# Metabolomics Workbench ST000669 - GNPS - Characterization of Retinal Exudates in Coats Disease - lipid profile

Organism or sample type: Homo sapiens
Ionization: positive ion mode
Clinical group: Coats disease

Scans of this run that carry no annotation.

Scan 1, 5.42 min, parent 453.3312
453.329	100
435.379	81
187.036	28
88.113	18
417.379	15
242.198	6
418.363	4
102.130	4
371.265	4
59.065	4

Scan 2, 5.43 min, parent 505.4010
59.062	100
505.404	82
447.407	23
447.386	20
445.368	6
151.077	5
115.083	3

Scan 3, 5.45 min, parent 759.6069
701.556	100
184.073	35
699.531	9

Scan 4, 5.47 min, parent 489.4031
489.402	100
59.064	27
431.342	2
429.360	2

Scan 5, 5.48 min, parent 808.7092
469.363	100
808.713	12
746.513	7
790.579	4
184.072	4
664.468	3

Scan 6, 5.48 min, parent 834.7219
469.364	100
834.727	17
388.355	15
774.506	6
427.381	3

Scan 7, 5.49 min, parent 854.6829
577.518	100
391.284	92
429.373	30
149.024	20
837.540	13
279.160	10
447.342	8
854.692	7
408.312	6
167.035	6

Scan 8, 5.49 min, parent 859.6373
413.266	100
859.629	47
469.363	15
799.525	4

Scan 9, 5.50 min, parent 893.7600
447.381	100
429.372	83
893.749	21
469.367	12
390.311	10
165.091	8
616.520	8
430.378	6
876.563	6
389.305	5

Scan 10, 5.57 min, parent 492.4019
102.128	100
475.294	59
363.174	47
419.232	40
307.109	18
251.050	16
166.093	6
165.092	6
429.373	6
475.316	4

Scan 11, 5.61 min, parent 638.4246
621.308	100
638.433	34
509.181	20
565.247	16
88.114	9
453.123	7
565.267	4
271.212	3

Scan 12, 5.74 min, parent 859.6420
413.266	100
469.363	16

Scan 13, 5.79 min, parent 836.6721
651.530	100
429.371	34
165.091	30
836.673	21
446.398	6

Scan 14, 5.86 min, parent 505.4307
505.435	100
59.062	58
447.378	36
429.379	28
445.358	12
165.091	12
445.385	10
447.353	4
427.357	3
135.084	2

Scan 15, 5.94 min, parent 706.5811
706.582	100
184.074	35
185.077	17
186.078	14
187.080	2
688.577	1

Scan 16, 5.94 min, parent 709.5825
709.579	100
650.507	26
526.517	13
520.505	1
184.076	1
496.507	1

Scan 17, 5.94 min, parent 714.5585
714.560	100
703.576	44
184.074	20
666.474	11
542.488	10
685.022	9
666.497	6
520.501	5
502.492	5
573.490	3

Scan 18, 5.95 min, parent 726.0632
666.477	100
542.491	78
667.482	22
543.495	16
726.057	10
502.489	4
146.982	3

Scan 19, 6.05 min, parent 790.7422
369.352	100
404.389	33

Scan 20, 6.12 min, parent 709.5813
709.578	100
650.505	39
526.518	16
184.075	4
496.506	3
502.503	2
264.270	2
186.077	2
185.075	1
520.500	1

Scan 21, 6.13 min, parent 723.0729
693.513	100
520.510	66
502.499	58
521.513	51
503.502	38
280.262	21
462.795	18
693.005	17
463.298	16

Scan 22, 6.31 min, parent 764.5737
623.502	100
184.074	90
579.534	86
706.539	9

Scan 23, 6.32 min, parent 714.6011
184.074	100
599.498	53
385.347	36
714.608	19
697.476	19
696.577	16
534.526	15
313.270	9
697.568	9
679.536	9

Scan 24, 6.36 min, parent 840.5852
782.566	100
840.578	64
655.565	53
184.074	18

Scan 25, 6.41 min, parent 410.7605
343.193	100
410.766	27
295.190	10
149.026	7
162.948	5
325.198	4
150.028	4
166.066	3

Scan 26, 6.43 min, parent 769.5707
580.537	100
758.570	42
184.073	19
579.539	8
752.549	7
597.481	6
628.527	6
721.468	6
755.533	5

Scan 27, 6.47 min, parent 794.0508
184.073	100
794.056	36
759.567	34
782.569	29
760.579	27
758.563	26
652.533	23
780.553	21
783.572	17
761.576	15

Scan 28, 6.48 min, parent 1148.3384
1148.337	100
758.567	91
780.552	73
782.571	22
759.567	17
184.073	14
720.552	7
783.557	7
721.476	6
732.543	4

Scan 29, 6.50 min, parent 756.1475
184.073	100
735.570	16
734.566	11
733.555	11
696.466	9
705.592	8
754.521	8
732.563	7
185.077	7
734.541	5

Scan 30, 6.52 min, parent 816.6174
758.568	100
184.074	22
675.535	4

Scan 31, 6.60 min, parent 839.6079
654.548	100
780.554	36
184.075	32
449.341	20
780.486	15
185.078	12
653.559	10
839.605	10
781.545	10
781.587	8

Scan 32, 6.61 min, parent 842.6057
784.580	100
184.073	18
657.574	3

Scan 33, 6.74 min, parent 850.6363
792.583	100
850.630	31
184.073	15

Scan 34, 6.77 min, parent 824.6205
766.571	100
824.608	40
184.073	21

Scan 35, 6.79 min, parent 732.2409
184.074	100
185.076	9

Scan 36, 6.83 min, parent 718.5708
718.565	100
577.518	67
184.074	30
603.527	2

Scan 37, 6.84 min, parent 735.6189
184.073	100
185.076	45
125.000	8
733.220	8
497.339	3
86.098	3

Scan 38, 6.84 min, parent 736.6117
184.073	100
185.076	47
186.078	22
125.000	4
734.221	4

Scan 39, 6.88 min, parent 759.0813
184.073	100
734.566	19
756.550	9
757.552	9
735.567	7
185.077	6
125.000	4

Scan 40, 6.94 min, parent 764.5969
764.592	100
184.073	15
579.533	14
186.078	7
185.077	6
760.583	3
734.569	2
187.080	2
623.535	1
705.483	1

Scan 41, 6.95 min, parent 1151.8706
760.583	100
761.587	84
1151.858	71
782.562	61
783.571	35
734.564	20
184.072	20
735.572	9
784.578	7
723.483	6

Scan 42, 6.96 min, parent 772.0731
760.582	100
184.073	69
766.573	52
761.588	44
772.072	18
734.570	14
723.486	8
599.503	5
630.536	5
185.077	5

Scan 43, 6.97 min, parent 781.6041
184.074	100
760.583	38
761.589	32
763.627	26
734.565	22
735.567	17
185.077	11
601.571	10
583.565	3

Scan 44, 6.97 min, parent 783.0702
184.074	100
761.583	48
760.580	35
723.492	34
599.501	23
783.061	21
762.585	18
577.524	12
146.982	6
185.077	5

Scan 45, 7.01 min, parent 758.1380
184.074	100
736.572	11
735.571	7
737.579	5
734.565	5
185.078	3
125.001	3

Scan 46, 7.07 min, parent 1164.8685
1164.861	100
760.587	61
761.585	31
786.600	31
808.584	30
782.561	27
184.074	20
734.581	18
735.572	18
810.598	17

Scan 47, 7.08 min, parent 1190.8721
810.597	100
1190.869	83
760.586	64
761.593	45
811.604	44
786.597	43
184.073	24
787.609	23
809.592	21
762.582	19

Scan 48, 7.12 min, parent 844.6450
786.598	100
184.073	21

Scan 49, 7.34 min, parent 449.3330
59.063	100

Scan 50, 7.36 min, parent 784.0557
765.640	100
184.074	43
603.589	39
236.238	20
585.579	13
237.240	11
621.597	7
602.587	6
264.270	6
265.271	4

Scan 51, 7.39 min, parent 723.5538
582.542	100
184.073	25
580.533	24
581.540	19
579.532	12
185.077	9
186.078	7

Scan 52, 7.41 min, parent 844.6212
786.598	100
844.620	86
184.073	20
682.628	5
785.536	4

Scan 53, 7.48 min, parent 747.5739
184.074	100
606.553	81
185.077	19
605.550	6

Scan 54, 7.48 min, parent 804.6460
746.600	100
184.073	20
361.273	4
663.570	4

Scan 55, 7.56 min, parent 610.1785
610.182	100
355.070	47
575.502	30
313.274	17
337.276	15
281.050	10
267.000	8
221.084	8
339.290	5
400.986	5

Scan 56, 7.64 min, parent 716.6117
369.351	100
716.606	27
581.481	11
184.073	5
541.462	4

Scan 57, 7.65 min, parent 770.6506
184.074	100
752.638	46
590.586	21
236.237	9
572.581	5
711.511	4
608.591	3
629.556	3

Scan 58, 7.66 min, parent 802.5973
640.619	100
184.073	80
744.589	69
622.611	49
788.615	29
742.567	22
282.282	14
185.078	13
794.608	11
742.589	9

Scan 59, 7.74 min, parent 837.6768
837.677	100
184.073	42
778.546	10
654.552	6
778.591	3
185.076	2
819.665	2

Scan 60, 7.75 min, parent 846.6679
788.612	100
184.073	19

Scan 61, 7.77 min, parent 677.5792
677.576	100
617.179	79
59.063	29
579.533	12
616.170	3
184.075	3
557.155	3

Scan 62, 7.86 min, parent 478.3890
88.114	100
478.385	34
297.125	10
281.055	6
461.336	4
419.323	4
401.237	4

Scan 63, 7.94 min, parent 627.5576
592.529	100
311.236	72
59.063	65
264.281	40
609.362	20
476.180	18

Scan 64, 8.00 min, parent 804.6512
746.599	100
184.073	48
385.276	7
601.522	6
414.266	6
413.252	5
799.651	5
745.473	5
795.635	4
794.602	4

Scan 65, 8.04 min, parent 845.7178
787.664	100
184.073	20
845.716	17
786.551	4

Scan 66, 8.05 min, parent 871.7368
813.681	100
184.074	20
871.736	17

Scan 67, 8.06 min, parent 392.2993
149.023	100
150.027	51
167.034	11
168.038	10
280.163	9
271.941	7
121.027	4
279.158	4

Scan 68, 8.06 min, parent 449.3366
449.337	100
59.062	88
419.307	18
419.839	4
410.304	4

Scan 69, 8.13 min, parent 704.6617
704.661	100
184.074	25
59.063	12
628.596	7
185.080	4
370.360	2
264.270	1
336.223	1
125.001	1
439.327	1

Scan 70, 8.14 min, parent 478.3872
88.113	100
478.385	34
418.328	17
426.328	6
297.131	6
426.314	5
281.051	4
327.234	3
409.320	3
461.293	3

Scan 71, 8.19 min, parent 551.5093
551.515	100
478.427	68
422.360	48
421.360	30
477.417	24
150.062	23
149.063	21
151.065	18
534.472	14
169.077	13

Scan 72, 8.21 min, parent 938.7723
391.284	100
548.502	56
475.413	32
419.351	20
149.023	18
279.159	8
531.480	8
851.662	6
261.148	5
167.070	5

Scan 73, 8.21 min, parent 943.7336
413.267	100
943.730	50
553.459	33

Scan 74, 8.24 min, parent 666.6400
666.638	100
648.627	33
631.554	19
649.304	8
649.554	7
282.280	4
300.291	4
551.498	3
630.621	3
59.064	3

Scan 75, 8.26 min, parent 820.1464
820.151	100
760.616	9
790.612	7
184.074	4
636.628	4
761.582	3
630.616	2
612.613	2
586.595	2
762.607	1

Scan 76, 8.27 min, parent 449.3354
59.063	100
449.340	89
419.309	6
428.826	5
419.340	4

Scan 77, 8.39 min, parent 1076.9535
548.501	100
475.413	69
419.350	34
529.460	22
1076.947	17
531.474	13
1059.915	4
167.071	4
530.456	3

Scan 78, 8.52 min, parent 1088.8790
369.352	100
698.605	95
663.565	19
295.226	15
277.212	5

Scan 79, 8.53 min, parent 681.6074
664.459	100
369.347	29
552.330	28
496.274	27
608.396	23
59.063	22
621.203	19
385.348	15
370.351	15
386.353	10

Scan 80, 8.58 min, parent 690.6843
690.680	100
59.063	18
673.572	12
341.302	7
655.569	6
389.302	4
575.496	3
632.604	3
369.327	2
315.274	2

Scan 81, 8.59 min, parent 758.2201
758.217	100
281.050	15
503.108	14
429.091	11
341.019	8
415.032	6
184.073	6
355.068	5
221.086	5
299.055	3

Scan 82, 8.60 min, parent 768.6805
768.676	100
184.075	18
88.113	17
709.514	11
579.519	7
627.540	7
751.539	4
186.078	2
310.311	2
59.063	2

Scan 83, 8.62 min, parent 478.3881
88.113	100
478.388	39
427.831	32
427.329	13
436.835	7
401.243	5
418.834	4
222.019	4
461.298	3

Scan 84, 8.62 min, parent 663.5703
663.566	100
645.627	30
369.352	28
381.310	9
607.397	6
439.199	6
527.478	6
278.285	5
295.227	4
645.566	3

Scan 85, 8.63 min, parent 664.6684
664.659	100
646.633	62
647.569	25
646.579	22
59.064	17
647.538	17
552.313	15
279.289	14
496.258	14
629.543	14

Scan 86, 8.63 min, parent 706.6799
706.679	100
385.345	76
59.063	11
367.336	7
257.229	3
243.208	3
689.582	2
630.605	2

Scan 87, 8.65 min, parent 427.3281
427.328	100
240.038	11
418.321	10
418.302	6
162.949	5
264.262	5
180.956	5
222.018	5
397.788	3
165.094	1

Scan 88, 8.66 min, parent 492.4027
102.129	100
363.173	46
475.294	26
307.111	18
419.228	14
475.271	10
419.245	7
251.039	5
251.058	5

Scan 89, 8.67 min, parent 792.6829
493.391	100
184.074	89
734.564	73
88.113	56
603.534	32
491.368	22
607.551	18
519.422	11
790.110	11
265.245	8

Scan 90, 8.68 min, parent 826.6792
826.667	100
184.073	16
815.698	14
808.704	11
778.611	5
646.639	4
264.269	3
767.599	3
816.674	2
654.622	1

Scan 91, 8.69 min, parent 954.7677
954.760	100
601.521	20
919.726	15
639.477	7
937.732	5
663.497	5
639.506	5
901.718	4
575.507	3
633.497	3

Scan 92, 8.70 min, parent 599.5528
599.552	100
59.063	19
564.512	14
564.547	12
582.557	11
314.288	5
430.383	3

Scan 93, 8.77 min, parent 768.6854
768.678	100
88.113	18
184.073	5
709.510	3
579.527	3
627.527	2
495.402	2
467.371	2
369.353	1
653.533	1

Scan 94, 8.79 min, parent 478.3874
88.113	100
427.831	44
478.387	44
418.826	7
427.328	6
264.269	4

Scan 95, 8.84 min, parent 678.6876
661.594	100
660.663	80
264.267	39
59.063	37
369.347	36
660.640	31
391.300	24
618.185	20
389.291	16
252.268	13

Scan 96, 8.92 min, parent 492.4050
102.128	100
492.406	38
475.296	26
363.173	25
307.112	20
419.234	16
251.045	5
60.090	4

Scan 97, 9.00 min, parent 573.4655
59.063	100
415.268	17
409.013	17
453.196	14

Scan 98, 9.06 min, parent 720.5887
720.580	100
369.350	55
685.605	19
184.073	14
605.547	10
703.561	8
579.528	7
335.220	6
423.381	6
337.272	4

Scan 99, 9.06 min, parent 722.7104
722.711	100
369.351	58
59.062	17
705.582	10
705.505	10
319.221	7
88.113	6
337.236	5
370.354	4
705.613	4

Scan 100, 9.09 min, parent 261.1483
98.976	100
99.982	60
158.997	51
159.031	45
140.001	45
160.036	28
160.006	23
141.043	21
220.095	20
141.003	16

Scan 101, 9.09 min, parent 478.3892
88.113	100
478.386	44
427.828	10

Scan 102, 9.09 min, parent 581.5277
431.386	100
430.375	58
283.108	54
165.092	51
581.530	38
295.106	19
429.372	18
241.096	14
95.082	5
81.073	5

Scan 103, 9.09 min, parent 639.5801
639.576	100
581.228	27
59.063	17
283.105	13
621.645	10
621.629	10
430.383	8
637.546	6
503.223	5
581.251	4

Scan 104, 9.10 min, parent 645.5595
369.348	100
367.342	19
147.117	10
610.571	10
463.386	7
277.219	7
215.171	6
149.135	5
281.183	3
247.247	3

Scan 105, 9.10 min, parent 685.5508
685.549	100
369.351	16
317.209	11
468.409	10
440.380	6
412.349	5
496.449	4
439.378	4
467.415	3
299.198	2

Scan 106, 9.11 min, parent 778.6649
743.617	100
778.661	100
761.632	30
221.045	22
725.613	19
473.325	18
491.336	16
237.042	15
761.581	15
369.347	11

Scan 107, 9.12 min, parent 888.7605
853.723	100
888.751	56
597.483	14
871.718	12
575.505	9
571.474	5
576.511	4
577.508	4
573.485	4
601.517	4

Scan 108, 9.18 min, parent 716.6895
716.686	100
59.063	35
601.517	2
699.603	2
184.074	1

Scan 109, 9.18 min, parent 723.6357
723.632	100
59.063	17
370.358	12
369.349	9
319.225	2
706.589	1
608.562	1
705.622	1
706.492	1
338.235	1

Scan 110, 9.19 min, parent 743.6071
743.600	100
628.531	13
59.061	5
726.521	5
708.518	3
690.511	3
369.354	2
386.357	2
352.365	2
371.355	2

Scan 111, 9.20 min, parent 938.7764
938.767	100
903.733	81
601.517	36
921.740	12
621.483	6
599.500	5
577.513	4
641.508	4
623.500	4
647.499	4

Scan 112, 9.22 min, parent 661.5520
369.350	100
661.556	44
293.213	22
626.602	17
643.637	11
275.201	7
643.614	5
135.119	5
219.172	5
243.217	5

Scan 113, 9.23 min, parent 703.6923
703.694	100
184.074	55
369.351	11
686.561	10
370.356	6
686.533	5
686.613	5
701.290	5
317.206	4
685.554	4

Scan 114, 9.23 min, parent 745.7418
745.740	100
88.114	77
184.073	6
370.355	4
59.064	3

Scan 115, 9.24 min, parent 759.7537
184.074	100
102.128	74
759.755	60
699.589	24
185.072	13
696.587	7
124.999	5
337.241	5
355.243	4

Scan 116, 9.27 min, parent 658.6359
640.626	100
658.643	22
360.351	15

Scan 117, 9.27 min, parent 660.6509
642.635	100
660.655	82
264.271	11
369.348	7
387.356	6
361.352	5
362.364	5
292.297	4
184.073	3
371.354	3

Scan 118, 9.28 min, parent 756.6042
756.604	100
696.584	23
337.241	12
739.656	5
355.252	3
397.296	2
389.306	2
721.638	2
697.475	1
573.478	1
